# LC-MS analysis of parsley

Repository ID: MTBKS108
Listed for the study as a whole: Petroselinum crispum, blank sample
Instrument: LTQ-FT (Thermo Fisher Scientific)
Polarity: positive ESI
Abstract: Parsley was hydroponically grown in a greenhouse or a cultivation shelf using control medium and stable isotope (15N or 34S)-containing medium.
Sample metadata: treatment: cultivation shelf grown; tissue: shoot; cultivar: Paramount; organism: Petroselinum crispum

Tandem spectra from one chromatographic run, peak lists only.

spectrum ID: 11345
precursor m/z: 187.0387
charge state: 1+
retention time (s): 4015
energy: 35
m/z,intensità
115.0419,18.8
130.9361,12.1
143.0236,100.0
158.9436,10.7

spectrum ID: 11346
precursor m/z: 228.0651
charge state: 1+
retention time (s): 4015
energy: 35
m/z,intensità
129.8735,10.6
143.9239,18.1
146.0075,16.2
153.9783,17.8
170.0011,14.5
181.9863,25.1
183.1317,12.0
185.9774,18.7
186.9330,100.0
190.9444,12.8
200.0664,39.1
210.1462,90.9
213.1610,26.4
219.0106,13.6

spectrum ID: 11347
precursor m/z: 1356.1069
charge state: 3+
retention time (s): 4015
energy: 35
m/z,intensità
570.4861,7.3
1096.0638,6.2
1183.3228,11.2
1198.1504,43.0
1231.9651,13.9
1239.3374,7.6
1247.3573,44.7
1335.3839,8.2
1403.9286,15.1
1533.9928,7.2
1590.9633,7.2
1648.0485,17.1
1796.6560,100.0
1797.4135,9.9

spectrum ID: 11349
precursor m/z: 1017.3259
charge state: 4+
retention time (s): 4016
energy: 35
m/z,intensità
308.1668,77.9
567.1060,29.2
735.3544,40.5
854.5151,81.5
855.6299,80.7
887.5647,38.4
930.3405,27.3
937.8013,39.1
942.5366,31.5
972.9482,27.6
982.9792,100.0
984.1614,38.3
995.2299,30.8
998.5018,76.4

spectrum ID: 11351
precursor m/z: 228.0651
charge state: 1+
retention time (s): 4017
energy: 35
m/z,intensità
130.0765,5.2
135.1452,4.8
158.1135,4.3
169.0668,4.3
170.0892,4.4
172.0380,8.2
182.0816,17.7
183.2238,4.5
184.0629,4.3
184.9073,4.8
187.0373,100.0
208.2275,8.3
210.0689,70.7
211.2304,11.3

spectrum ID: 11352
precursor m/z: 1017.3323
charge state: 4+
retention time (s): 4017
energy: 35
m/z,intensità
765.5327,45.3
855.5348,43.9
878.6637,100.0
970.9326,60.4
971.5719,23.1
999.3584,30.8
1063.6713,41.1
1137.4678,19.3
1155.2715,93.9
1156.0090,86.4
1183.9734,19.1
1248.0244,38.9
1268.8668,89.3
1297.4467,22.5

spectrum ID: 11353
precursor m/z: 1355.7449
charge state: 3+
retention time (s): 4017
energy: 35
m/z,intensità
570.4307,8.6
1183.5129,13.0
1198.2721,100.0
1218.9307,16.6
1232.0361,29.7
1247.5775,47.0
1304.0461,11.5
1403.7096,10.9
1460.6354,27.3
1648.3121,37.3
1705.0353,8.8
1796.5319,42.4
1797.1447,78.8
1847.5262,13.2

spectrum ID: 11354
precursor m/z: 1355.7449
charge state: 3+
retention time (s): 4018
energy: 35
m/z,intensità
1155.1383,10.6
1184.1469,8.8
1198.5027,89.6
1231.7754,10.4
1232.3842,24.7
1247.5981,53.1
1404.2197,17.3
1461.2227,9.0
1591.3717,8.6
1648.3690,16.4
1788.6272,8.9
1796.9758,100.0
1797.6803,40.4
1847.5602,9.9

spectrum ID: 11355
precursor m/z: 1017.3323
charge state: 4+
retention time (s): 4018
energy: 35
m/z,intensità
308.1607,51.5
707.4209,24.4
836.4630,21.6
854.5148,54.9
855.4991,30.5
856.6115,21.8
878.6331,32.3
887.4484,23.8
967.1301,23.3
975.6750,25.0
998.5670,100.0
1001.1238,28.9
1155.5262,22.4
1409.9825,21.1

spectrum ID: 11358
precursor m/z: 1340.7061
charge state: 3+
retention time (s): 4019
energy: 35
m/z,intensità
513.2626,65.7
1278.3115,52.4
1300.3160,29.7
1322.0792,92.4
1607.7848,29.0
1611.9701,100.0
1616.7705,11.4

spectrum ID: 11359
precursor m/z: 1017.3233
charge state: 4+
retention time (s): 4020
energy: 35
m/z,intensità
308.1449,22.9
818.5288,26.3
836.4856,19.0
854.3313,47.1
887.7192,15.4
892.5016,14.1
899.0676,16.3
914.7844,13.8
957.2454,21.1
987.5624,30.3
998.5537,100.0
999.7017,20.7
1001.2136,47.0
1147.8960,19.2

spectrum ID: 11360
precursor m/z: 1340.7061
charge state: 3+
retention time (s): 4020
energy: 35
m/z,intensità
782.7141,16.9
887.5347,15.0
1028.6672,8.8
1117.9841,35.4
1133.6575,15.8
1208.6414,21.2
1270.2145,36.4
1282.7224,83.1
1296.2904,50.9
1322.5146,26.5
1370.2483,100.0
1390.1423,46.7
1573.3711,21.2

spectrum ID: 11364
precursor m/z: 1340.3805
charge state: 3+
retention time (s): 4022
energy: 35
m/z,intensità
1016.6882,26.0
1183.4630,24.1
1238.8041,57.2
1264.2437,37.3
1282.7380,33.2
1322.4885,48.1
1407.5697,26.7
1419.9469,26.8
1475.5652,78.7
1609.3417,38.9
1617.2843,34.0
1618.0021,100.0
1748.1434,45.7
1821.5334,26.5

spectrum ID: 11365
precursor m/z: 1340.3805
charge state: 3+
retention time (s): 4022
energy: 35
m/z,intensità
623.3045,11.4
1144.7368,45.4
1181.8115,22.1
1228.3219,72.8
1261.2332,10.8
1274.6792,75.5
1280.4380,15.2
1359.2078,28.9
1369.6119,52.5
1391.5945,100.0
1408.7560,20.9
1617.5438,25.0

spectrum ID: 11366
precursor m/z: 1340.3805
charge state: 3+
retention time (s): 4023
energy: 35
m/z,intensità
570.3082,61.4
580.4864,18.8
709.5854,72.7
787.5811,36.3
981.3685,15.4
1015.9735,48.5
1252.7103,12.9
1311.7170,59.3
1322.4456,75.7
1475.5999,93.6
1485.6752,21.7
1617.4574,27.8
1638.3104,100.0

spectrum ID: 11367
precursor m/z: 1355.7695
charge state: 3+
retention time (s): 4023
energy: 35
m/z,intensità
1183.3672,18.2
1198.1272,44.5
1218.5908,9.9
1231.8983,31.4
1247.3981,43.8
1303.2842,8.9
1303.9517,7.9
1460.5480,12.0
1534.1068,7.8
1647.9459,22.4
1796.6332,100.0
1797.2991,18.0
1798.4103,8.3
1847.3151,14.3

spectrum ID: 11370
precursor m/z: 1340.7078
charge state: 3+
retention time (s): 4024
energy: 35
m/z,intensità
525.0461,31.2
1052.5031,14.9
1221.8435,24.0
1234.3711,29.7
1261.8470,40.9
1263.0669,14.1
1320.1777,20.2
1389.5895,44.7
1419.6385,72.8
1476.1874,27.3
1617.1595,100.0
1618.2386,32.8
1745.4183,13.2
1793.9924,28.8

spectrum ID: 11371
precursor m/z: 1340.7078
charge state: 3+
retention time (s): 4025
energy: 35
m/z,intensità
385.2257,31.8
673.4495,60.8
855.7445,51.4
939.7279,22.9
1210.0002,21.4
1497.4056,100.0
1924.9056,63.3

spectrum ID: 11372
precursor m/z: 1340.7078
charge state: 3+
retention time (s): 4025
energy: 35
m/z,intensità
621.9673,10.8
787.2687,8.7
1007.2985,13.3
1160.5763,8.4
1193.6858,12.0
1196.6580,8.4
1369.5590,10.0
1370.3611,13.3
1419.6239,16.5
1475.8582,37.2
1608.9326,29.7
1617.6410,100.0
1631.7959,14.1
1638.8898,17.4

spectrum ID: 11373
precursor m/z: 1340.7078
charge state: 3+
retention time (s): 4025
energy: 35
m/z,intensità
743.5031,62.4
1148.7640,45.4
1215.9523,95.2
1264.7305,58.9
1281.1925,53.9
1282.8544,47.8
1319.8438,49.7
1346.2069,47.9
1370.6588,97.3
1419.6381,79.8
1476.7195,51.4
1478.6227,82.1
1692.0177,100.0
1846.2864,50.6

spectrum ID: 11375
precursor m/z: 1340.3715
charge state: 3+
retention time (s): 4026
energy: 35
m/z,intensità
1052.3662,18.7
1297.4427,38.6
1304.8977,41.8
1320.4629,75.9
1370.0371,16.7
1420.0565,9.3
1475.5490,12.8
1574.8461,28.4
1608.6844,20.6
1611.0018,13.8
1617.4850,100.0
1618.0968,12.5
1861.2786,6.7

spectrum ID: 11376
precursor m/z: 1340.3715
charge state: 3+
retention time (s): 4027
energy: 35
m/z,intensità
905.5203,14.9
1013.2546,24.2
1128.2515,23.8
1187.0906,23.4
1282.2848,34.5
1305.6737,31.0
1317.1904,19.0
1319.7810,26.1
1320.5051,42.4
1369.1444,14.3
1419.6332,100.0
1476.0261,77.3
1608.3311,29.2
1617.7960,81.6

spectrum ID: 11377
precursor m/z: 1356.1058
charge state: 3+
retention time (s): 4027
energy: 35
m/z,intensità
1183.4023,13.0
1198.4426,100.0
1232.1284,35.5
1247.2944,23.8
1247.9111,43.3
1304.3385,17.7
1404.2556,16.6
1534.3712,12.4
1591.2875,13.1
1648.2523,21.6
1648.9088,12.8
1796.5079,21.6
1797.1490,96.1
1797.7667,44.7

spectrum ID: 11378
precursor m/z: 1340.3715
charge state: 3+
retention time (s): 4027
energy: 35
m/z,intensità
640.2729,16.7
1122.0356,13.0
1127.9165,20.0
1248.7533,13.8
1289.4340,15.2
1320.2092,17.1
1323.2686,22.1
1389.2219,12.8
1420.5068,17.4
1476.0354,30.2
1617.9833,100.0
1618.8425,21.0
1692.0629,10.5
1749.4274,10.9

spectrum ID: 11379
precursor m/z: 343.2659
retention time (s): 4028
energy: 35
m/z,intensità
307.2296,3.4
325.2006,100.0

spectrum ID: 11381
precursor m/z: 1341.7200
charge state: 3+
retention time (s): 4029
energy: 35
m/z,intensità
604.5859,23.7
622.3542,20.6
904.9119,25.2
1080.5546,40.6
1118.4363,29.2
1232.0332,19.1
1264.7256,19.3
1283.0887,48.2
1305.4662,29.3
1369.8781,25.6
1476.0389,54.0
1476.7908,20.4
1478.1913,27.3
1617.7098,100.0

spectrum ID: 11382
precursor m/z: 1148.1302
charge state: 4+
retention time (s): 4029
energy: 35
m/z,intensità
770.6146,16.9
820.1625,9.0
826.8829,20.2
876.5986,27.4
905.4066,24.9
926.1277,12.2
961.8505,80.3
1334.5922,100.0
1369.9049,36.5
1419.3893,46.2
1420.0873,28.5
1469.0767,15.7
1525.9254,31.5
1610.0938,9.2

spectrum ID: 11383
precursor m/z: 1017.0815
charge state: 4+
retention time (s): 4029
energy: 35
m/z,intensità
725.4764,13.6
836.5883,19.6
854.6080,33.6
886.0023,14.0
887.3234,11.6
971.1090,43.1
972.4381,16.1
980.4268,19.1
986.8625,11.1
995.3715,11.0
998.4366,80.5
1000.3538,100.0
1156.4843,14.6
1303.5566,12.2

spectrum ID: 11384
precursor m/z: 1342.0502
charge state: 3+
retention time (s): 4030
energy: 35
m/z,intensità
622.0106,39.9
788.3881,23.7
1014.3845,39.3
1035.5923,24.0
1072.5177,15.6
1081.3491,15.5
1187.7834,23.1
1371.3655,18.2
1419.8696,18.1
1476.2042,100.0
1609.4686,17.2
1617.7542,54.7
1618.5585,72.6
1639.3917,26.9

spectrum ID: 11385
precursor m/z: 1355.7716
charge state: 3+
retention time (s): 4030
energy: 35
m/z,intensità
1198.4949,95.9
1219.1631,16.3
1231.9497,24.1
1247.1672,13.1
1247.8450,39.0
1303.6141,11.4
1404.1519,16.9
1461.1440,14.1
1534.2249,11.7
1591.2487,11.7
1648.1316,12.5
1648.7832,22.1
1796.9417,100.0
1797.6974,41.0
